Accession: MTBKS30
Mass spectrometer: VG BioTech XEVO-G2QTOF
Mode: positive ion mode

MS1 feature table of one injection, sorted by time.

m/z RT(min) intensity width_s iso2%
111.089 12.65 2.0e2 8 -
337.214 12.65 1.8e2 8 -
283.265 12.65 1.2e2 5 -
182.192 12.65 1.1e2 12 -
428.989 12.66 1.8e2 5 -
226.179 12.66 1.7e2 12 -
235.132 12.66 1.4e2 3 -
89.508 12.66 1.1e2 9 -
236.142 12.67 1.8e2 6 -
353.204 12.67 1.6e2 6 -
351.192 12.69 3.1e2 5 -
70.064 12.69 2.5e2 8 -
171.149 12.72 3.0e2 5 -
422.300 12.72 1.2e2 6 -
335.201 12.73 4.0e2 5 -
234.964 12.73 3.7e2 6 -
338.339 12.73 1.9e2 5 -
122.926 12.73 1.9e2 5 -
184.128 12.73 1.3e2 3 -
365.176 12.74 2.8e2 5 -
129.111 12.74 2.2e2 8 -
236.963 12.75 3.2e2 7 -
130.123 12.75 1.2e2 9 -
233.079 12.76 1.4e2 2 -
114.016 12.79 5.7e2 4 -
109.522 12.79 5.2e2 5 -
158.985 12.79 5.0e2 5 -
91.008 12.79 3.8e2 6 -
153.960 12.79 3.6e2 4 -
113.105 12.79 3.6e2 6 -
225.199 12.79 2.1e2 6 -
206.981 12.79 1.4e2 6 -
134.045 12.79 1.3e2 5 -
99.512 12.81 4.2e2 5 -
132.531 12.81 4.2e2 5 -
92.503 12.81 4.0e2 5 -
125.985 12.81 3.9e2 4 -
113.516 12.81 2.4e2 5 -
100.509 12.81 1.6e2 5 -
132.037 12.81 1.4e2 6 -
98.962 12.81 1.3e2 4 -
102.034 12.84 4.6e2 4 -
127.972 12.84 1.7e2 8 -
149.987 12.85 5.0e2 5 -
231.945 12.85 1.3e2 5 -
169.977 12.86 3.8e2 7 -
125.965 12.87 2.4e2 3 -
140.952 12.87 2.4e2 5 -
108.960 12.87 1.3e2 3 -
137.989 12.87 1.3e2 2 -
242.979 12.87 1.3e2 2 -
113.965 12.88 3.8e2 2 -
140.949 12.88 2.2e2 3 -
171.990 12.88 1.3e2 6 -
176.952 12.89 2.7e2 7 -
150.989 12.89 1.2e2 6 -
109.022 12.90 1.6e2 2 -
249.910 12.90 2.2e2 1 -
171.148 12.90 2.1e2 1 -
158.985 12.90 1.5e2 4 -
124.955 12.90 1.1e2 9 -
141.986 12.91 1.8e2 1 -
156.969 12.91 1.2e2 2 -
128.952 12.91 3.2e2 4 -
160.983 12.91 3.1e2 3 -
166.984 12.91 2.2e2 2 -
353.837 12.91 2.0e2 2 -
243.882 12.91 1.8e2 2 -
256.913 12.92 5.4e2 2 40
149.989 12.92 2.9e2 2 -
284.918 12.92 2.4e2 4 -
286.908 12.92 1.7e2 2 -
256.916 12.92 5.7e2 2 -
249.913 12.92 4.2e2 2 -
258.890 12.92 3.4e2 2 -
242.881 12.92 2.1e2 2 -
354.841 12.92 2.0e2 2 92
190.955 12.92 1.6e2 11 -
161.981 12.92 1.4e2 3 -
253.909 12.92 2.3e2 2 -
213.887 12.92 1.8e2 6 -
354.828 12.92 1.7e2 1 -
413.739 12.92 1.4e2 2 -
108.960 12.92 1.4e2 2 -
237.908 12.92 1.2e2 2 -
283.908 12.93 2.0e2 2 -
284.908 12.93 2.3e2 5 -
184.962 12.93 1.0e2 2 -
168.001 12.94 4.2e2 7 -
111.517 12.94 1.3e2 2 -
242.889 12.94 2.4e2 4 -
255.916 12.94 2.0e2 3 -
137.986 12.94 1.4e2 10 -
171.148 12.94 1.4e2 2 -
90.508 12.95 4.5e2 5 -
113.015 12.95 2.7e2 2 -
186.982 12.95 2.5e2 7 -
283.912 12.95 2.2e2 6 -
130.006 12.95 1.5e2 8 -
153.960 12.95 1.3e2 3 -
